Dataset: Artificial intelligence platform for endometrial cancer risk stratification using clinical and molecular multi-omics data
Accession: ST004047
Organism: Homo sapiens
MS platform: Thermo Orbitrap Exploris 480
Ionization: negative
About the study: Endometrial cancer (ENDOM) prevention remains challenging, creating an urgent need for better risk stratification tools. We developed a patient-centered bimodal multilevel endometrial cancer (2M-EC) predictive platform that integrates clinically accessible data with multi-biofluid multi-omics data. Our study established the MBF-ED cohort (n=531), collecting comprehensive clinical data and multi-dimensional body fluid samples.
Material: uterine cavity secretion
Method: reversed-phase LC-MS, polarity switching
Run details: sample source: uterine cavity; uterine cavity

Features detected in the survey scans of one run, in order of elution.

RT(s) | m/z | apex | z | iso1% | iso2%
506 | 101.934 | 4.8e6 | 1 | 7 | -
506 | 133.066 | 4.7e6 | - | - | -
506 | 211.170 | 3.7e6 | 1 | 14 | -
506 | 271.228 | 3.4e6 | - | - | -
506 | 249.186 | 2.7e6 | - | - | -
506 | 96.960 | 1.9e6 | - | - | -
506 | 323.259 | 1.0e6 | - | - | -
506 | 206.879 | 6.9e5 | - | - | -
506 | 269.248 | 6.7e5 | - | - | -
506 | 175.889 | 6.6e5 | - | - | -
506 | 202.940 | 6.4e5 | - | - | -
506 | 133.924 | 6.2e5 | - | - | -
506 | 211.850 | 5.6e5 | - | - | -
506 | 490.329 | 5.4e5 | - | - | -
506 | 533.384 | 5.2e5 | - | - | -
506 | 191.884 | 5.1e5 | - | - | -
507 | 450.262 | 2.5e6 | 1 | 26 | -
507 | 217.072 | 1.3e6 | - | - | -
507 | 207.879 | 1.2e6 | - | - | -
507 | 307.264 | 1.2e6 | - | - | -
507 | 491.283 | 9.2e5 | - | - | -
507 | 485.325 | 8.1e5 | - | - | -
507 | 679.394 | 7.5e5 | - | - | -
507 | 549.379 | 7.1e5 | - | - | -
507 | 246.075 | 6.3e5 | - | - | -
507 | 214.852 | 5.8e5 | - | - | -
507 | 339.200 | 5.2e5 | - | - | -
508 | 727.484 | 5.5e6 | 1 | 38 | -
508 | 361.187 | 4.8e6 | 1 | 24 | 8
508 | 161.914 | 3.6e6 | - | - | -
508 | 439.343 | 2.7e6 | 1 | 35 | -
508 | 289.217 | 2.1e6 | - | - | -
508 | 437.327 | 2.0e6 | 1 | 37 | -
508 | 351.254 | 1.8e6 | - | - | -
508 | 347.172 | 1.4e6 | - | - | -
508 | 321.243 | 1.1e6 | - | - | -
508 | 294.619 | 1.1e6 | - | - | -
508 | 209.850 | 8.9e5 | - | - | -
508 | 347.259 | 8.4e5 | - | - | -
508 | 204.879 | 8.0e5 | - | - | -
508 | 158.893 | 7.9e5 | - | - | -
508 | 161.894 | 7.4e5 | - | - | -
508 | 239.868 | 6.6e5 | - | - | -
508 | 503.336 | 6.2e5 | - | - | -
508 | 417.338 | 6.2e5 | - | - | -
508 | 345.243 | 6.0e5 | - | - | -
508 | 165.019 | 5.3e5 | - | - | -
508 | 252.364 | 5.3e5 | - | - | -
508 | 115.076 | 5.3e6 | - | - | -
508 | 212.850 | 1.6e6 | - | - | -
508 | 356.244 | 1.0e6 | - | - | -
508 | 177.860 | 1.0e6 | - | - | -
508 | 114.934 | 9.7e5 | - | - | -
508 | 200.859 | 9.3e5 | - | - | -
508 | 395.244 | 9.1e5 | - | - | -
508 | 582.369 | 8.6e5 | - | - | -
508 | 176.859 | 8.2e5 | - | - | -
508 | 220.147 | 8.1e5 | - | - | -
508 | 455.338 | 7.4e5 | - | - | -
508 | 451.306 | 6.9e5 | - | - | -
508 | 462.330 | 6.6e5 | - | - | -
508 | 361.238 | 6.0e5 | - | - | -
508 | 525.379 | 6.0e5 | - | - | -
509 | 281.173 | 5.3e6 | 1 | 15 | -
509 | 136.892 | 4.8e6 | - | - | -
509 | 339.254 | 4.0e6 | 1 | 25 | -
509 | 507.329 | 2.4e6 | - | - | -
509 | 267.158 | 2.4e6 | - | - | -
509 | 284.148 | 2.1e6 | - | - | -
509 | 135.895 | 1.3e6 | - | - | -
509 | 537.338 | 1.0e6 | - | - | -
509 | 431.316 | 9.8e5 | - | - | -
509 | 721.520 | 9.7e5 | - | - | -
509 | 365.233 | 7.0e5 | - | - | -
509 | 132.900 | 6.8e5 | - | - | -
509 | 507.369 | 6.8e5 | - | - | -
509 | 182.856 | 6.3e5 | - | - | -
509 | 192.883 | 5.2e5 | - | - | -
510 | 337.133 | 4.5e6 | 1 | 31 | -
510 | 421.330 | 2.2e6 | - | - | -
510 | 77.168 | 2.1e6 | - | - | -
510 | 1189.833 | 1.8e6 | 1 | 76 | -
510 | 794.589 | 1.6e6 | - | - | -
510 | 1153.766 | 1.2e6 | 1 | 60 | -
510 | 608.356 | 9.5e5 | - | - | -
510 | 133.014 | 8.8e5 | - | - | -
510 | 311.259 | 8.7e5 | - | - | -
510 | 77.279 | 7.2e5 | - | - | -
510 | 612.260 | 6.4e5 | - | - | -
510 | 436.315 | 6.1e5 | - | - | -
510 | 518.967 | 4.9e6 | - | - | -
510 | 639.431 | 3.7e6 | 1 | 58 | -
510 | 532.299 | 1.8e6 | 1 | 31 | -
510 | 264.160 | 1.8e6 | - | - | -
510 | 562.957 | 1.1e6 | - | - | -
510 | 792.574 | 1.1e6 | - | - | -
510 | 230.563 | 5.6e5 | - | - | -
510 | 87.009 | 5.5e5 | - | - | -
510 | 329.191 | 5.3e5 | - | - | -
511 | 243.196 | 3.7e6 | - | - | -
511 | 495.273 | 3.5e6 | - | - | -
511 | 224.069 | 2.3e6 | - | - | -
511 | 1035.661 | 1.1e6 | 1 | 80 | -
511 | 337.215 | 8.4e5 | - | - | -
511 | 391.225 | 8.2e5 | - | - | -
511 | 116.632 | 6.1e5 | - | - | -
511 | 580.335 | 5.6e5 | - | - | -
512 | 409.236 | 1.5e6 | - | - | -
512 | 654.308 | 1.2e6 | - | - | -
512 | 610.408 | 1.0e6 | - | - | -
512 | 407.193 | 8.8e5 | - | - | -
512 | 435.252 | 7.9e5 | - | - | -
512 | 383.327 | 7.4e5 | - | - | -
512 | 138.588 | 6.0e5 | - | - | -
512 | 530.302 | 5.2e6 | 1 | 29 | -
512 | 293.189 | 3.8e6 | 1 | 18 | -
512 | 1109.740 | 2.6e6 | 1 | 65 | -
512 | 630.377 | 1.9e6 | - | - | -
512 | 636.350 | 1.8e6 | - | - | -
512 | 505.353 | 1.2e6 | - | - | -
512 | 616.361 | 9.9e5 | - | - | -
513 | 192.023 | 5.3e5 | - | - | -
514 | 295.228 | 5.7e6 | - | - | -
514 | 146.966 | 5.5e6 | - | - | -
514 | 350.125 | 2.4e6 | - | - | -
514 | 422.267 | 2.3e6 | - | - | -
514 | 453.320 | 7.3e5 | - | - | -
514 | 214.852 | 6.5e5 | - | - | -
514 | 339.290 | 6.2e5 | - | - | -
514 | 225.025 | 2.2e6 | - | - | -
514 | 240.059 | 1.1e6 | - | - | -
515 | 947.609 | 5.7e6 | 1 | 53 | 18
515 | 786.495 | 5.4e6 | 1 | 56 | 16
515 | 165.041 | 3.5e6 | - | - | -
515 | 224.027 | 2.3e6 | - | - | -
515 | 556.318 | 2.2e6 | - | - | -
515 | 1075.694 | 2.1e6 | 1 | 45 | -
515 | 417.172 | 1.5e6 | - | - | -
515 | 149.010 | 1.0e6 | - | - | -
515 | 205.196 | 9.6e5 | - | - | -
515 | 720.518 | 8.5e5 | - | - | -
515 | 267.134 | 5.1e5 | - | - | -
516 | 905.563 | 5.3e6 | 1 | 47 | 16
516 | 284.223 | 5.0e6 | - | - | -
516 | 1101.709 | 2.5e6 | 1 | 69 | -
516 | 444.191 | 1.7e6 | - | - | -
516 | 113.071 | 9.7e5 | - | - | -
516 | 116.080 | 7.6e5 | - | - | -
516 | 283.255 | 6.2e5 | - | - | -
516 | 275.201 | 5.5e6 | 1 | 15 | -
516 | 552.203 | 2.5e6 | 1 | 44 | -
516 | 534.281 | 2.5e6 | 1 | 38 | -
516 | 271.228 | 2.4e6 | - | - | -
516 | 196.038 | 1.7e6 | - | - | -
516 | 521.288 | 1.2e6 | - | - | -
516 | 927.545 | 1.0e6 | - | - | -
516 | 818.500 | 9.8e5 | - | - | -
516 | 185.118 | 8.4e5 | - | - | -
517 | 299.202 | 5.7e6 | 1 | 19 | -
517 | 269.212 | 4.4e6 | 1 | 21 | -
517 | 537.255 | 3.0e6 | 1 | 22 | -
517 | 980.633 | 1.8e6 | - | - | -
517 | 331.264 | 1.3e6 | - | - | -
517 | 520.265 | 1.0e6 | - | - | -
517 | 525.380 | 8.0e5 | - | - | -
517 | 183.012 | 6.7e5 | - | - | -
517 | 214.048 | 6.6e5 | - | - | -
517 | 451.307 | 5.4e5 | - | - | -
518 | 963.645 | 1.3e6 | - | - | -
518 | 174.861 | 1.1e6 | - | - | -
518 | 241.181 | 9.0e5 | - | - | -
518 | 387.252 | 5.9e5 | - | - | -
518 | 411.290 | 4.2e6 | 1 | 34 | -
518 | 479.336 | 1.9e6 | - | - | -
518 | 909.591 | 1.5e6 | 1 | 50 | -
518 | 210.849 | 1.3e6 | - | - | -
518 | 206.851 | 7.2e5 | - | - | -
518 | 225.008 | 5.2e5 | - | - | -
519 | 481.353 | 4.4e6 | 1 | 31 | -
519 | 486.299 | 4.0e6 | 1 | 24 | -
519 | 319.264 | 2.9e6 | - | - | -
519 | 389.269 | 2.8e6 | 1 | 28 | -
519 | 919.620 | 1.8e6 | 1 | 50 | -
519 | 931.580 | 1.2e6 | - | - | -
519 | 302.052 | 9.5e5 | - | - | -
519 | 937.614 | 9.2e5 | - | - | -
519 | 953.561 | 6.5e5 | - | - | -
519 | 841.579 | 6.4e5 | - | - | -
519 | 415.285 | 5.7e5 | - | - | -
519 | 721.386 | 5.2e5 | - | - | -
520 | 999.641 | 3.4e6 | 1 | 60 | 25
520 | 506.290 | 2.7e6 | 1 | 25 | -
520 | 263.201 | 1.6e6 | - | - | -
520 | 207.878 | 1.2e6 | - | - | -
520 | 655.421 | 1.1e6 | - | - | -
520 | 311.223 | 8.7e5 | - | - | -
520 | 202.940 | 8.2e5 | - | - | -
520 | 176.859 | 7.8e5 | - | - | -
520 | 304.195 | 7.4e5 | - | - | -
520 | 536.252 | 7.2e5 | - | - | -
520 | 634.373 | 6.2e5 | - | - | -
520 | 369.174 | 5.5e5 | - | - | -
520 | 563.271 | 4.2e6 | 1 | 36 | -
520 | 560.296 | 3.8e6 | 1 | 26 | -
520 | 578.219 | 3.0e6 | 1 | 31 | -
520 | 1025.656 | 2.4e6 | 1 | 62 | -
520 | 979.576 | 2.3e6 | 1 | 49 | -
520 | 865.565 | 1.8e6 | 1 | 50 | 39
520 | 463.237 | 1.7e6 | 1 | 23 | -
520 | 875.594 | 1.6e6 | 1 | 56 | -
520 | 892.581 | 1.2e6 | - | - | -
520 | 546.281 | 9.8e5 | - | - | -
520 | 419.353 | 8.1e5 | - | - | -
520 | 598.371 | 8.1e5 | - | - | -
520 | 204.940 | 6.6e5 | - | - | -
521 | 695.311 | 5.4e6 | 1 | 39 | -
521 | 537.416 | 1.9e6 | 1 | 41 | -
521 | 609.352 | 1.0e6 | - | - | -
521 | 592.362 | 9.8e5 | - | - | -
521 | 613.109 | 8.0e5 | - | - | -
521 | 98.847 | 6.8e5 | - | - | -
521 | 492.333 | 6.5e5 | - | - | -
522 | 101.934 | 4.5e6 | - | - | -
522 | 467.214 | 9.0e5 | - | - | -
522 | 432.275 | 7.6e5 | - | - | -
522 | 598.335 | 7.5e5 | - | - | -
522 | 766.538 | 7.2e5 | - | - | -
522 | 1093.463 | 5.7e5 | - | - | -
522 | 821.539 | 2.4e6 | 1 | 38 | 45
522 | 831.568 | 2.4e6 | 1 | 43 | -
522 | 407.280 | 2.0e6 | - | - | -
522 | 74.025 | 1.4e6 | - | - | -
522 | 848.552 | 1.0e6 | 1 | 62 | -
522 | 93.955 | 1.0e6 | - | - | -
522 | 237.186 | 7.9e5 | - | - | -
522 | 204.879 | 7.6e5 | - | - | -
523 | 325.217 | 3.6e6 | 1 | 25 | -
523 | 957.638 | 1.6e6 | - | - | -
523 | 551.396 | 1.0e6 | - | - | -
523 | 157.123 | 9.0e5 | - | - | -
523 | 620.356 | 5.3e5 | - | - | -
524 | 480.310 | 5.7e6 | - | - | -
524 | 541.326 | 3.5e6 | 1 | 34 | -
524 | 524.335 | 2.4e6 | - | - | -
524 | 321.243 | 2.4e6 | 1 | 24 | -
524 | 787.541 | 2.2e6 | 1 | 44 | -
524 | 305.197 | 1.9e6 | - | - | -
524 | 435.311 | 1.6e6 | - | - | -
524 | 664.419 | 1.3e6 | 1 | 44 | -
524 | 514.306 | 1.0e6 | - | - | -
524 | 804.528 | 6.5e5 | - | - | -
524 | 664.311 | 5.7e5 | - | - | -
524 | 777.513 | 2.1e6 | 1 | 55 | 51
524 | 457.353 | 2.0e6 | 1 | 39 | -
524 | 487.342 | 1.1e6 | - | - | -
524 | 89.063 | 9.7e5 | - | - | -
524 | 840.575 | 9.6e5 | - | - | -
524 | 496.304 | 8.2e5 | - | - | -
524 | 423.311 | 5.4e5 | - | - | -
525 | 377.269 | 2.2e6 | 1 | 37 | -
525 | 413.306 | 1.1e6 | - | - | -
526 | 543.341 | 2.2e6 | 1 | 36 | -
526 | 353.269 | 2.2e6 | 1 | 24 | -
526 | 447.311 | 2.0e6 | 1 | 23 | -
526 | 269.248 | 1.9e6 | - | - | -
526 | 526.352 | 1.3e6 | - | - | -
526 | 265.155 | 9.6e5 | - | - | -
526 | 307.264 | 9.5e5 | - | - | -
526 | 589.446 | 9.4e5 | 1 | 58 | -
526 | 231.212 | 6.7e5 | - | - | -
526 | 279.614 | 5.3e5 | - | - | -
526 | 481.236 | 4.3e6 | 1 | 26 | -
526 | 341.270 | 2.5e6 | 1 | 25 | -
526 | 733.487 | 2.4e6 | 1 | 33 | 33
526 | 571.336 | 2.2e6 | 1 | 42 | -
526 | 295.228 | 2.2e6 | - | - | -
526 | 564.367 | 1.9e6 | 1 | 29 | -
526 | 345.280 | 1.7e6 | - | - | -
526 | 743.511 | 1.6e6 | 1 | 47 | -
526 | 590.249 | 9.9e5 | - | - | -
526 | 84.171 | 9.6e5 | - | - | -
526 | 205.878 | 8.4e5 | - | - | -
526 | 295.189 | 5.6e5 | - | - | -
526 | 760.502 | 5.5e5 | - | - | -
526 | 785.494 | 5.1e5 | - | - | -
527 | 257.227 | 3.1e6 | - | - | -
527 | 126.905 | 2.5e6 | - | - | -
527 | 490.330 | 2.3e6 | 1 | 26 | -
527 | 383.220 | 1.7e6 | - | - | -
527 | 264.160 | 1.1e6 | - | - | -
527 | 394.152 | 8.5e5 | - | - | -
527 | 319.228 | 7.9e5 | - | - | -
527 | 315.219 | 7.0e5 | - | - | -
527 | 334.206 | 6.6e5 | - | - | -
527 | 658.418 | 6.1e5 | - | - | -
528 | 257.212 | 2.9e6 | - | - | -
528 | 449.327 | 2.8e6 | - | - | -
528 | 248.960 | 5.3e5 | - | - | -
528 | 421.369 | 5.2e5 | - | - | -
528 | 689.460 | 1.7e6 | - | - | -
528 | 544.305 | 1.3e6 | - | - | -
528 | 493.299 | 1.0e6 | - | - | -
528 | 365.164 | 8.3e5 | - | - | -
528 | 741.471 | 7.1e5 | - | - | -
528 | 255.631 | 6.8e5 | - | - | -
529 | 521.261 | 3.3e6 | 1 | 24 | -
529 | 259.218 | 3.3e6 | - | - | -
529 | 895.555 | 2.9e6 | 1 | 51 | -
529 | 234.194 | 2.8e6 | - | - | -
529 | 314.216 | 2.8e6 | - | - | -
529 | 518.286 | 2.6e6 | 1 | 31 | -
529 | 943.651 | 2.4e6 | 1 | 58 | -
529 | 239.085 | 1.4e6 | - | - | -
529 | 109.072 | 1.3e6 | - | - | -
529 | 323.169 | 1.3e6 | - | - | -
529 | 196.038 | 1.2e6 | - | - | -
529 | 527.395 | 1.1e6 | - | - | -
529 | 931.613 | 1.0e6 | - | - | -
529 | 351.253 | 7.0e5 | - | - | -
529 | 538.314 | 6.3e5 | - | - | -
529 | 233.199 | 5.4e5 | - | - | -
530 | 1051.451 | 2.7e6 | 1 | 45 | -
530 | 375.230 | 1.8e6 | - | - | -
530 | 640.311 | 1.4e6 | - | - | -
530 | 239.238 | 1.1e6 | - | - | -
530 | 413.291 | 1.0e6 | - | - | -
530 | 1193.844 | 9.9e5 | - | - | -
530 | 336.254 | 8.7e5 | - | - | -
530 | 614.163 | 8.1e5 | - | - | -
530 | 504.272 | 7.1e5 | - | - | -
530 | 175.889 | 5.5e5 | - | - | -
530 | 101.934 | 5.6e6 | - | - | -
530 | 425.327 | 2.1e6 | - | - | -
530 | 321.243 | 2.0e6 | - | - | -
530 | 299.259 | 1.7e6 | - | - | -
530 | 844.598 | 1.1e6 | - | - | -
530 | 320.062 | 9.6e5 | - | - | -
530 | 531.369 | 9.4e5 | - | - | -
530 | 510.387 | 6.6e5 | - | - | -
531 | 439.304 | 2.4e6 | - | - | -
531 | 279.163 | 2.4e6 | - | - | -
531 | 484.372 | 1.7e6 | - | - | -
531 | 645.434 | 1.5e6 | - | - | -
531 | 236.096 | 1.2e6 | - | - | -
531 | 397.308 | 1.0e6 | - | - | -
531 | 661.383 | 7.7e5 | - | - | -
531 | 283.228 | 6.8e5 | - | - | -
532 | 358.296 | 3.6e6 | 1 | 20 | -
532 | 275.168 | 3.1e6 | 1 | 16 | -
532 | 485.385 | 2.7e6 | - | - | -
532 | 455.338 | 2.3e6 | 1 | 30 | -
532 | 183.012 | 2.0e6 | - | - | -
532 | 899.588 | 1.8e6 | - | - | -
532 | 293.212 | 1.2e6 | - | - | -
532 | 421.292 | 1.2e6 | - | - | -
532 | 769.557 | 1.2e6 | - | - | -
532 | 240.197 | 1.0e6 | - | - | -
532 | 406.263 | 8.5e5 | - | - | -
532 | 846.569 | 8.5e5 | - | - | -
532 | 367.285 | 7.8e5 | - | - | -
532 | 534.388 | 7.6e5 | - | - | -
532 | 401.247 | 6.8e5 | - | - | -
532 | 417.301 | 5.1e6 | 1 | 20 | -
532 | 530.325 | 2.1e6 | - | - | -
532 | 359.220 | 2.0e6 | - | - | -
532 | 101.061 | 1.9e6 | - | - | -
532 | 315.254 | 1.7e6 | - | - | -
532 | 925.603 | 1.1e6 | - | - | -
532 | 450.331 | 1.0e6 | - | - | -
532 | 465.306 | 1.0e6 | - | - | -
532 | 617.357 | 9.5e5 | - | - | -
532 | 396.146 | 7.8e5 | - | - | -
532 | 566.249 | 7.7e5 | - | - | -
532 | 344.998 | 7.2e5 | - | - | -
532 | 494.252 | 6.8e5 | - | - | -
532 | 828.575 | 6.4e5 | 1 | 83 | -
532 | 208.849 | 5.9e5 | - | - | -
532 | 206.879 | 5.7e5 | - | - | -
532 | 74.007 | 5.2e5 | - | - | -
533 | 625.452 | 5.2e6 | 1 | 39 | -
533 | 552.273 | 4.5e6 | 1 | 32 | -
533 | 675.186 | 3.5e6 | - | - | -
533 | 562.224 | 2.5e6 | 1 | 34 | -
533 | 547.277 | 2.1e6 | - | - | -
533 | 434.237 | 2.0e6 | - | - | -
533 | 573.332 | 1.8e6 | - | - | -
533 | 492.309 | 1.6e6 | - | - | -
533 | 614.330 | 1.4e6 | - | - | -
533 | 519.369 | 1.2e6 | - | - | -
533 | 1077.468 | 1.2e6 | - | - | -
533 | 379.285 | 1.2e6 | - | - | -
533 | 664.064 | 1.2e6 | - | - | -
533 | 171.103 | 1.1e6 | - | - | -
533 | 363.185 | 1.1e6 | - | - | -
533 | 381.195 | 9.3e5 | - | - | -
533 | 601.408 | 8.9e5 | - | - | -
533 | 476.278 | 8.5e5 | - | - | -
533 | 1034.778 | 8.0e5 | - | - | -
533 | 100.040 | 6.7e5 | - | - | -
533 | 365.246 | 6.6e5 | - | - | -
